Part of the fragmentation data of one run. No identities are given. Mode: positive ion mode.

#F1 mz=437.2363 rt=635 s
strong (>30%): 437.234
medium (5-30%): 365.685 411.829 435.153 184.885 434.317 199.117 435.271 371.151 281.929 340.225 393.317 156.978 232.846 434.489
weak (<5%): 374.260 435.328

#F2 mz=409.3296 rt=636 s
strong (>30%): 409.325
medium (5-30%): 407.186 407.345 135.080 163.040
weak (<5%): 395.151 373.217 191.177 131.048 245.072 381.067 407.237 272.291 282.166 307.278 333.144 407.278 313.315 163.144 219.138 172.121 352.302 264.285 349.186 406.321 276.127

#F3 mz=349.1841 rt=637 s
strong (>30%): 349.181
medium (5-30%): 347.140 151.094 199.033
weak (<5%): 333.198 342.317 238.907 305.195 347.214

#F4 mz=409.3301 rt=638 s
strong (>30%): 409.327
medium (5-30%): 407.202
weak (<5%): 321.308 119.086 407.247 407.174 107.966 372.161 361.306 352.276 231.085 293.283 179.188 406.315 252.066 328.763 407.190 407.333

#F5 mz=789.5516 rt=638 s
strong (>30%): 789.548
medium (5-30%): 547.321 329.156 575.358 228.149 562.338 475.300 213.071 197.076 387.249 589.374 561.338 771.541 285.129 385.223 432.277 548.323 301.127 359.222 332.188 153.052 617.402 431.282 228.095 786.560 330.153 343.222
weak (<5%): 403.245 576.355 787.503 409.325 413.255 255.169 590.375 388.252 687.442

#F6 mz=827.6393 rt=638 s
strong (>30%): 441.297
medium (5-30%): 442.296 409.328 443.305 315.140 825.560 514.377 410.333 824.516
weak (<5%): 494.559 218.105 703.427 598.415

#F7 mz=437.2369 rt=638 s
strong (>30%): 437.235
medium (5-30%): 167.039 178.991 102.086 435.341 434.296 435.218 301.732 434.237 435.187 430.487 304.202 315.162 319.212 363.185 132.986 185.114 228.265 405.385 184.892 153.050 270.829 235.130 250.880 393.362
weak (<5%): 435.277 435.153

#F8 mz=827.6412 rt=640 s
strong (>30%): 441.295 409.328 442.298
medium (5-30%): 410.328 703.440 825.541 226.950 824.655 443.305 442.353 825.575 494.566 245.190 450.267 490.344 495.402 496.329 283.080 413.293 459.098 439.274 505.187 567.318 156.141 566.901 571.250 599.359 321.207 395.171 823.379 295.233 329.218 401.156 407.347 742.321 395.257

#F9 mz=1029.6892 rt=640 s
strong (>30%): 1029.687
medium (5-30%): 615.461 307.187 573.274 611.425 277.184 834.446 614.451 291.119 269.105 335.218 1027.649 577.398 587.268 710.008 758.881 121.016 553.981 484.236 195.057 357.156 357.198 362.937 411.309 616.426 756.465 137.137 215.068 382.191 437.207 493.378 724.534 340.192 456.856 578.212 592.426

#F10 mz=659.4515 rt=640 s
strong (>30%): 659.448 657.363
medium (5-30%): 656.452 657.469 401.225 298.250 321.165 193.094 262.192 137.056 241.081 440.664 242.186 271.153 565.935 335.181 337.156 391.201 226.946 615.389 117.066 153.119 440.280 263.118 404.167 610.501 217.113 627.415 269.226 524.837 139.039 159.115 265.075 321.249 462.396 339.194

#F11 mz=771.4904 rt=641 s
strong (>30%): 771.483
medium (5-30%): 226.946 769.532 362.929 315.143 769.598 769.480 157.080 217.163 307.269 330.121 303.151 160.968 601.461 768.591 155.086 215.155 301.179 364.259 369.126 427.239 517.383 603.386 171.115 209.111 290.258 269.180 388.215 425.291 197.069 271.110 283.217 285.132 213.082 231.139 293.096

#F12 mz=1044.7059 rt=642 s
strong (>30%): 1044.703 1040.632 1042.675 1041.628
medium (5-30%): 349.204 731.463 1001.730 362.929 1039.648 1041.730 226.948 1011.693 288.216 289.224 495.570 671.486 745.497 336.214 464.406 995.687 494.555 547.452 858.512 875.572 323.179 501.397 616.456 642.279 1022.029 376.146 672.534 998.696 338.114 496.409 552.306 413.217

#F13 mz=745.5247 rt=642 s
strong (>30%): 745.523 359.217
medium (5-30%): 503.297 285.131 517.315 743.428 241.101 403.247 431.276 387.248 213.071 257.100 531.337 299.147 197.076 532.324 369.223 385.245 603.381 545.345 298.106 742.574 404.211 494.564 241.162 741.461 574.380 728.529 523.353 697.948 671.441 727.523 743.553 260.083 445.230 559.345

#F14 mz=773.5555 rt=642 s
strong (>30%): 773.554 771.486
medium (5-30%): 226.950 307.257 498.907 355.280
weak (<5%): 769.608 770.784 343.232 645.386 321.146 303.162 771.018 225.107 318.207 562.348 711.431 343.168 346.173 566.886 309.225 219.130 425.230 486.697 179.103 262.947 419.211 354.151 375.182 379.186 770.597 339.195 455.303 158.964 533.361 107.085

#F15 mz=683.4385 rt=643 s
strong (>30%): 683.434
medium (5-30%): 681.441 323.218 681.390 681.466 679.479 681.526 681.430 310.276 134.999 125.040 497.434 499.256 423.300 599.423 215.100 327.199 417.346 623.429 181.026 435.339 441.325 137.133 184.889 127.036 139.109 227.118 228.031 242.939 463.314 523.619 555.450 265.140 311.258 472.341 495.434

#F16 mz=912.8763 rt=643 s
strong (>30%): 494.565 495.401 495.571
medium (5-30%): 496.410 480.557 910.589 496.572 497.407 491.374
weak (<5%): 647.293 364.290 729.445 205.099 321.157 241.164 492.448 288.234 177.058 293.164 481.307 493.407 495.501 576.912 909.582 158.957 711.387 761.599 165.006 327.332 406.284 462.218 141.067

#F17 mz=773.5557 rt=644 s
strong (>30%): 773.553
medium (5-30%): 771.487 645.396 430.912 646.406 226.948 498.904 566.887
weak (<5%): 357.203 158.967 714.412 469.930 443.355 543.394 558.526 181.039 433.147 770.980 265.175 294.935 647.397 323.214 573.755 321.135 295.154 425.328 215.100 556.279 638.486 771.710 197.081 374.187 437.274 464.200 634.869 295.123

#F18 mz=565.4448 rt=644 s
strong (>30%): 565.442
medium (5-30%): 362.925 430.911 563.399 311.159 200.070 294.941 521.352 562.348 129.056 151.072 293.283 414.881 547.346 227.946 274.183 314.197 561.460 495.406 247.894 283.324 359.877 563.292 158.961 226.946 369.260 404.260 550.343 184.892 263.167 214.004 302.254 380.307 135.119 186.082 351.212

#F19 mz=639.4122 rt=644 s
strong (>30%): 639.406
medium (5-30%): 351.248 637.474 569.304 352.249 385.198 553.312 637.400 636.451 637.432 637.362 465.392 619.523 308.231 463.368 590.466 335.192 635.447 342.240 387.205 226.952 247.890 227.159 413.354 511.317 223.092 313.177 317.217 354.209 364.970 393.286 561.356 629.421 419.124 441.303 505.322

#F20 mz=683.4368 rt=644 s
strong (>30%): 683.433
medium (5-30%): 681.464 680.523 373.195 324.217 494.557 679.501 323.218 681.407 527.332 158.972 493.349 405.124 263.228 618.325 317.213 325.218 121.101 327.959 625.343 181.098 226.947 445.297 265.244 269.131 562.828 419.230 609.385 645.521 401.256 404.348 517.202 331.177 345.162 399.217 423.233

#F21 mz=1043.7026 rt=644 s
strong (>30%): 1043.695
medium (5-30%): 1041.677 226.952 685.463 494.569 565.430 649.507 1039.573 997.684 335.208 490.352 1040.655 321.160 519.214 418.318 1041.097 613.420 239.129 349.141 498.907 242.917 363.990 397.116 305.133 673.881 259.149 348.157 522.330 699.429 252.873 501.468 555.252 365.221 496.415 497.593 505.935

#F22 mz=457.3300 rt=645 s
strong (>30%): 457.330
medium (5-30%): 455.266 454.493 173.081 203.179 352.283 417.324 454.173 161.092 323.698 254.283 123.038 429.216 441.835 454.231 175.014 443.376 308.154 454.343 455.430 320.857 455.507 455.298
weak (<5%): 455.200

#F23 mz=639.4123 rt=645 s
strong (>30%): 639.406 351.249
medium (5-30%): 569.308 637.489 637.433 380.284 360.217 506.328 636.503 352.248 135.115 225.166 160.075 253.176 482.206 481.419 325.235 362.912 581.413 122.091 204.116 211.087 259.159 313.181 384.205 463.364 483.360 637.384 184.887 406.259 457.028 571.440 131.089 175.114 218.090 340.295

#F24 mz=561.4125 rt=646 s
strong (>30%): 561.410 559.431
medium (5-30%): 235.096 559.384 559.345 420.351 306.169 348.739 154.172 297.823 430.908 291.204 311.163 139.114 175.150 383.351 391.114 205.016 391.149 290.278 141.097 165.082 443.224 377.134 558.555 559.576 387.066 542.466 522.384 559.264 338.245 340.320 494.428 559.805 235.279 236.093

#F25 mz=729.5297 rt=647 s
strong (>30%): 729.524 727.459
medium (5-30%): 726.432 727.859 725.544 307.264 179.116 148.085 341.291 674.534 335.222 629.481 158.972 728.010 130.116 709.515 145.100 264.130 613.485 472.249 473.302 629.401 717.431 595.794 699.468 727.658 257.074 315.146 379.170 443.246 458.323 309.158 555.313 275.840 373.233 394.131

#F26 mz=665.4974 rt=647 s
strong (>30%): 665.493
medium (5-30%): 662.469 663.453 158.966 663.511 663.427 354.230 662.760 407.295 343.117 371.221 513.335 449.279 335.200 445.335 423.291 663.757 374.226 409.264 137.046 258.147 296.880 437.878 123.041 191.102 205.158 247.098 362.923 388.282 299.093 597.428 472.362 498.886 625.422 212.104 223.149

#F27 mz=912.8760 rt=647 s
strong (>30%): 494.563 495.400 495.567
medium (5-30%): 496.570 496.401 497.390 523.604 457.324 315.171 515.249 423.250 858.762 623.413 219.097 719.528 425.230 522.597 491.357 453.372 247.101 765.458 439.499 908.650 319.234 471.249 867.639 388.258 650.121 759.468 910.546 265.153 523.408 480.551 158.967 284.122 313.210

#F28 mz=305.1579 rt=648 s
strong (>30%): 305.155
medium (5-30%): 303.193 303.144 259.210
weak (<5%): 219.029 303.101 238.904

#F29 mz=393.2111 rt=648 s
strong (>30%): 393.209
medium (5-30%): 391.335 158.959 111.114 391.142 149.022 307.114 213.062 326.019 335.156 256.086 390.271 391.253
weak (<5%): 391.198 391.366

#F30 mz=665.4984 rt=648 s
strong (>30%): 665.492
medium (5-30%): 353.233 663.480 662.468 362.928 307.299 385.276 358.230 124.045 226.951 283.265 429.266 242.927 393.259 299.124 191.111 262.180 269.161 295.189 607.378 240.057 311.926 663.377 503.856 662.390 211.096 329.178 357.198 407.195 155.081 281.181 324.167 489.577 663.760 365.223 237.158

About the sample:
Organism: Cyanobacteria
MS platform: maXis
Preparation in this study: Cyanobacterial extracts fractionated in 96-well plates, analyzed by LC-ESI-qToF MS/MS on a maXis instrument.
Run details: method: LC-ESI-qToF MS/MS, maXis
Project: Cyanobacteria
Accession: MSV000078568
